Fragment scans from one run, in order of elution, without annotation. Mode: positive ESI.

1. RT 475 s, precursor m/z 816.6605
picco 60.0454: 100; picco 67.0552: 6
picco 69.0708: 5; picco 72.0453: 6
picco 81.0708: 10; picco 83.0864: 5
picco 84.0453: 3; picco 85.0294: 8
picco 90.0558: 3; picco 93.0708: 4
picco 95.0864: 11; picco 97.1023: 3
picco 102.0559: 8; picco 107.0863: 4
picco 109.1019: 6; picco 121.1021: 5
picco 204.0879: 4; picco 250.2544: 5
picco 262.2543: 8; picco 268.2650: 3
picco 280.2648: 40; picco 298.2755: 23

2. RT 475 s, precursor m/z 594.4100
picco 97.1021: 5; picco 165.0895: 70
picco 166.0928: 8; picco 167.1050: 14
picco 183.1001: 3; picco 307.1895: 66
picco 308.1931: 15; picco 309.2051: 100
picco 310.2086: 24; picco 449.2898: 6
picco 451.3051: 30; picco 452.3086: 13

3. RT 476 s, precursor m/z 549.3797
picco 57.0710: 4; picco 67.0553: 5
picco 69.0707: 7; picco 71.0865: 8
picco 73.0293: 5; picco 81.0708: 9
picco 83.0868: 6; picco 89.0605: 17
picco 93.0709: 7; picco 95.0866: 19
picco 97.1017: 4; picco 109.1019: 8
picco 121.1021: 6; picco 135.1176: 5
picco 161.0580: 5; picco 177.0560: 6
picco 211.0951: 20; picco 230.1243: 5
picco 311.2954: 17; picco 338.1869: 5
picco 339.2902: 5; picco 549.3788: 100

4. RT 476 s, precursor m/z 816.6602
picco 60.0454: 100; picco 67.0552: 7
picco 69.0709: 4; picco 72.0453: 5
picco 74.0610: 3; picco 81.0708: 10
picco 83.0865: 5; picco 85.0293: 7
picco 93.0707: 4; picco 95.0864: 11
picco 97.0293: 3; picco 97.1021: 3
picco 102.0558: 8; picco 107.0865: 3
picco 109.1021: 5; picco 121.1019: 4
picco 250.2541: 5; picco 262.2542: 6
picco 280.2648: 34; picco 281.2680: 9
picco 298.2754: 19; picco 299.2790: 5

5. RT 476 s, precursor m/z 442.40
picco 55.0552: 51; picco 57.0345: 33
picco 57.0709: 100; picco 67.0552: 28
picco 69.0709: 99; picco 71.0865: 65
picco 81.0708: 40; picco 83.0864: 90
picco 84.0897: 9; picco 85.1021: 37
picco 93.0707: 18; picco 95.0864: 49
picco 97.0657: 14; picco 97.1021: 65
picco 107.0864: 17; picco 109.1020: 28
picco 111.0813: 10; picco 111.1177: 20
picco 121.1020: 23; picco 123.1176: 11
picco 135.1176: 21; picco 149.1333: 14

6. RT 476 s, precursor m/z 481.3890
picco 57.0708: 24; picco 69.0708: 17
picco 88.9845: 14; picco 89.0605: 80
picco 95.0864: 19; picco 109.1018: 18
picco 133.0867: 19; picco 197.8039: 17
picco 232.9519: 20; picco 481.3843: 100

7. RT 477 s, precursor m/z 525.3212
picco 57.0708: 20; picco 63.8840: 54
picco 63.8875: 14; picco 71.0864: 9
picco 81.0706: 7; picco 85.0656: 4
picco 85.1019: 5; picco 89.0605: 100
picco 133.0867: 24; picco 146.0110: 4
picco 184.0002: 4; picco 200.1010: 4
picco 248.2847: 4; picco 331.8607: 4
picco 464.1504: 4

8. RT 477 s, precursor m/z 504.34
picco 117.0341: 3; picco 145.0289: 45
picco 146.0322: 6; picco 177.0552: 100
picco 178.0586: 19

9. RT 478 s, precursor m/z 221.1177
picco 59.0498: 6; picco 69.0705: 5
picco 135.0806: 6; picco 137.0600: 97
picco 143.0859: 6; picco 148.0524: 6
picco 151.0756: 23; picco 161.0599: 8
picco 162.0670: 7; picco 163.0756: 36
picco 165.0550: 31; picco 174.0679: 30
picco 175.0756: 27; picco 175.1122: 6
picco 177.0909: 11; picco 178.0626: 18
picco 179.0707: 30; picco 188.0834: 20
picco 191.1071: 5; picco 203.1069: 57
picco 204.1100: 6; picco 221.1176: 100

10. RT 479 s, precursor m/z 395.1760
picco 57.0706: 5; picco 69.0705: 3
picco 81.0703: 4; picco 95.0859: 4
picco 98.0969: 100; picco 182.1541: 15
picco 311.1173: 51; picco 312.1207: 4

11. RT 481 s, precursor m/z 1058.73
picco 1057.7266: 93; picco 1058.7297: 100

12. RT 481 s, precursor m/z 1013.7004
picco 1013.7004: 100

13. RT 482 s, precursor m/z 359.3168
picco 55.0551: 10; picco 57.0344: 7
picco 57.0708: 100; picco 67.0552: 23
picco 69.0708: 21; picco 71.0864: 79
picco 81.0707: 33; picco 83.0863: 18
picco 85.1020: 51; picco 95.0863: 56
picco 97.1020: 20; picco 109.1018: 28
picco 111.1177: 10; picco 123.1176: 10

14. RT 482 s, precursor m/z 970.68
picco 969.6718: 100; picco 970.6750: 94

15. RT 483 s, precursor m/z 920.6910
picco 69.0708: 5; picco 71.0864: 28
picco 73.0656: 10; picco 83.0863: 4
picco 85.1020: 18; picco 87.0448: 14
picco 89.0605: 100; picco 97.1020: 4
picco 117.0917: 6; picco 133.0864: 22

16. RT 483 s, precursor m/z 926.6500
picco 925.6437: 100; picco 926.6472: 98

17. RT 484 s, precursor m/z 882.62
picco 881.6173: 100; picco 882.6203: 94
picco 882.9736: 1

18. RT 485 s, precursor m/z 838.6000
picco 837.5912: 100; picco 838.5947: 85

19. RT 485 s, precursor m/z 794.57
picco 793.5639: 100; picco 794.5671: 84

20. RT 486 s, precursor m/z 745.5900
picco 57.0708: 32; picco 60.0453: 3
picco 69.0707: 5; picco 71.0864: 32
picco 73.0657: 10; picco 74.0609: 4
picco 83.0863: 6; picco 85.1020: 20
picco 87.0448: 10; picco 89.0605: 100
picco 90.0637: 5; picco 97.1020: 4
picco 117.0916: 5; picco 133.0865: 21

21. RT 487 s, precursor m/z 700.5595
picco 57.0708: 33; picco 69.0708: 5
picco 71.0864: 33; picco 73.0657: 8
picco 83.0864: 5; picco 85.1020: 20
picco 87.0448: 8; picco 89.0605: 100
picco 97.1019: 5; picco 117.0916: 4
picco 133.0864: 24

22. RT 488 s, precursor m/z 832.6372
picco 60.0453: 8; picco 69.0708: 5
picco 71.0864: 32; picco 73.0656: 10
picco 83.0863: 5; picco 85.1019: 19
picco 87.0449: 13; picco 89.0604: 100
picco 97.1021: 6; picco 117.0915: 5
picco 133.0863: 23

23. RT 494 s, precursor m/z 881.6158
picco 109.1015: 1; picco 597.4297: 2
picco 881.6112: 100

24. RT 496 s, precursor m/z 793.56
picco 508.2841: 1; picco 793.5594: 100

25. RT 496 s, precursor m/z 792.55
picco 89.0600: 1; picco 95.0862: 1
picco 507.2765: 4; picco 508.2813: 1
picco 792.5515: 100

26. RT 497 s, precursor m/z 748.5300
picco 89.0599: 1; picco 351.2141: 1
picco 463.2512: 5; picco 464.2556: 1
picco 748.5255: 100

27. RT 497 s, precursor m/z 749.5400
picco 463.2532: 1; picco 464.2567: 1
picco 749.5328: 100

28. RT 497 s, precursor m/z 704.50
picco 89.0600: 1; picco 419.2253: 4
picco 420.2286: 1; picco 704.4995: 100

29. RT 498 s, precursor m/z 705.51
picco 419.2245: 1; picco 420.2277: 1
picco 705.5076: 100

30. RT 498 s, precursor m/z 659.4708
picco 89.0602: 1; picco 375.1992: 3
picco 376.2007: 1; picco 659.4702: 100

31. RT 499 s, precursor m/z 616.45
picco 331.1730: 3; picco 616.4479: 100

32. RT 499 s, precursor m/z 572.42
picco 287.1466: 3; picco 572.4213: 100

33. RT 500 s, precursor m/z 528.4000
picco 243.1203: 3; picco 528.3954: 100

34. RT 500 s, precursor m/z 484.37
picco 63.8523: 2; picco 199.0933: 2
picco 484.3690: 100

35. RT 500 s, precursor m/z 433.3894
picco 57.0342: 4; picco 57.0706: 100
picco 59.0499: 45; picco 69.0705: 3
picco 71.0862: 84; picco 85.1017: 47
picco 117.0910: 3; picco 311.2944: 15

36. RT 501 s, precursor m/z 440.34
picco 57.0706: 3; picco 69.0705: 3
picco 71.0862: 1; picco 81.0704: 3
picco 83.0858: 1; picco 95.0860: 4
picco 97.1018: 2; picco 109.1013: 3
picco 121.1016: 3; picco 135.1170: 1
picco 440.3429: 100

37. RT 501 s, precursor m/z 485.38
picco 89.0602: 1; picco 485.3794: 100

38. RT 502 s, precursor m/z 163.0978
picco 54.0346: 85; picco 68.0500: 4
picco 81.0452: 69; picco 82.0531: 4
picco 95.0607: 13; picco 97.0763: 6
picco 107.0859: 4; picco 110.0716: 4
picco 113.9639: 9; picco 120.0557: 5
picco 121.0637: 9; picco 121.0762: 6
picco 122.0715: 97; picco 123.0801: 8
picco 136.0869: 37; picco 140.0819: 5
picco 146.0714: 3; picco 163.0977: 100

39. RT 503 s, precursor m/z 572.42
picco 89.0600: 2; picco 287.1464: 3
picco 572.4209: 100

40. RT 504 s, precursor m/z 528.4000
picco 89.0602: 2; picco 243.1195: 3
picco 528.3954: 100

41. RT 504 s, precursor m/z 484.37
picco 57.0706: 1; picco 69.0703: 2
picco 81.0704: 3; picco 89.0602: 3
picco 95.0862: 1; picco 109.1014: 2
picco 199.0938: 2; picco 484.3693: 100

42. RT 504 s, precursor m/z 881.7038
picco 95.0858: 1; picco 597.4344: 3
picco 881.6956: 100

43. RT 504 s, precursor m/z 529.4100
picco 89.0602: 1; picco 95.0861: 1
picco 529.4063: 100

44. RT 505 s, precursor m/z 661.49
picco 63.7962: 1; picco 63.7998: 5
picco 661.4848: 100

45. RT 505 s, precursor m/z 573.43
picco 81.0704: 1; picco 89.0603: 1
picco 573.4324: 100

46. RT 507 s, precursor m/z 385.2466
picco 57.0707: 4; picco 71.0862: 5
picco 102.0127: 41; picco 118.9738: 7
picco 160.9954: 82; picco 273.1208: 100
picco 274.1233: 5; picco 385.2472: 32

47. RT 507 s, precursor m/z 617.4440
picco 145.0286: 28; picco 177.0549: 100
picco 178.0583: 5

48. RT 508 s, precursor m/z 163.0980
picco 54.0346: 84; picco 68.0501: 3
picco 81.0453: 69; picco 82.0532: 5
picco 83.0611: 3; picco 95.0609: 11
picco 97.0764: 6; picco 107.0860: 3
picco 110.0716: 4; picco 113.9639: 6
picco 120.0559: 4; picco 121.0641: 9
picco 121.0764: 7; picco 122.0716: 97
picco 123.0800: 8; picco 136.0871: 38
picco 140.0821: 6; picco 146.0713: 6
picco 163.0979: 100

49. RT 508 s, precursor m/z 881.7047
picco 597.4349: 4; picco 881.6956: 100

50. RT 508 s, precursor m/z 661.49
picco 71.0862: 1; picco 85.1020: 1
picco 89.0603: 3; picco 133.0866: 1
picco 661.4852: 100

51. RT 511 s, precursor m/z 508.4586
picco 57.0343: 5; picco 57.0707: 99
picco 59.0500: 58; picco 69.0705: 5
picco 71.0863: 100; picco 85.1019: 64
picco 89.0604: 26; picco 97.1020: 5
picco 99.1174: 4; picco 117.0916: 7
picco 133.0863: 4

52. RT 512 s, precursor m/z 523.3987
picco 57.0708: 13; picco 69.0708: 3
picco 71.0863: 11; picco 85.1019: 9
picco 89.0605: 39; picco 95.0862: 4
picco 133.0867: 9; picco 311.2956: 100
picco 312.2985: 33; picco 523.3989: 41

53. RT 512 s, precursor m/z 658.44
picco 57.0710: 20; picco 71.0865: 17
picco 85.1021: 7; picco 87.0450: 5
picco 89.0606: 100; picco 90.0639: 4
picco 133.0866: 29; picco 213.2236: 3
picco 483.6956: 3; picco 554.1133: 3

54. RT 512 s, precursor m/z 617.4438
picco 145.0292: 27; picco 177.0555: 100
picco 178.0588: 4

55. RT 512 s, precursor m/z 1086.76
picco 1085.7592: 89; picco 1086.7618: 100

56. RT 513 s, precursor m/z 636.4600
picco 117.0341: 3; picco 145.0289: 38
picco 146.0322: 4; picco 177.0553: 100
picco 178.0586: 14

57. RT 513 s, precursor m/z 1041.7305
picco 1041.7310: 100

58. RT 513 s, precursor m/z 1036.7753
picco 73.0656: 9; picco 83.0863: 5
picco 85.1020: 19; picco 87.0449: 20
picco 89.0605: 100; picco 97.1018: 5
picco 117.0918: 7; picco 133.0864: 24
picco 177.1129: 3

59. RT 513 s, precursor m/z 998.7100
picco 997.7026: 97; picco 998.7060: 100

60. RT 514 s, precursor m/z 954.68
picco 953.6763: 97; picco 954.6794: 100

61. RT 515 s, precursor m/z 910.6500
picco 63.9108: 1; picco 910.6522: 100

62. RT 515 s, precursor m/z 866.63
picco 865.6219: 97; picco 866.6253: 100

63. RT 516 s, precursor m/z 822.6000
picco 821.5958: 100; picco 822.5990: 93

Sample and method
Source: Euphorbiaceae
MS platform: Q-Exactive Plus
Study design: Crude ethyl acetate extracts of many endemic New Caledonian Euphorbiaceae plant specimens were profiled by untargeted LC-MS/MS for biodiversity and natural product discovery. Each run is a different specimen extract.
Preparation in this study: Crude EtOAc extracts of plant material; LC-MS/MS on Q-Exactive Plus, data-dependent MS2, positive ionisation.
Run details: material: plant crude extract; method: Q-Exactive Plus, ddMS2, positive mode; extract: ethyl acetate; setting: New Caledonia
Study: New Caledonian Euphorbiaceae part2
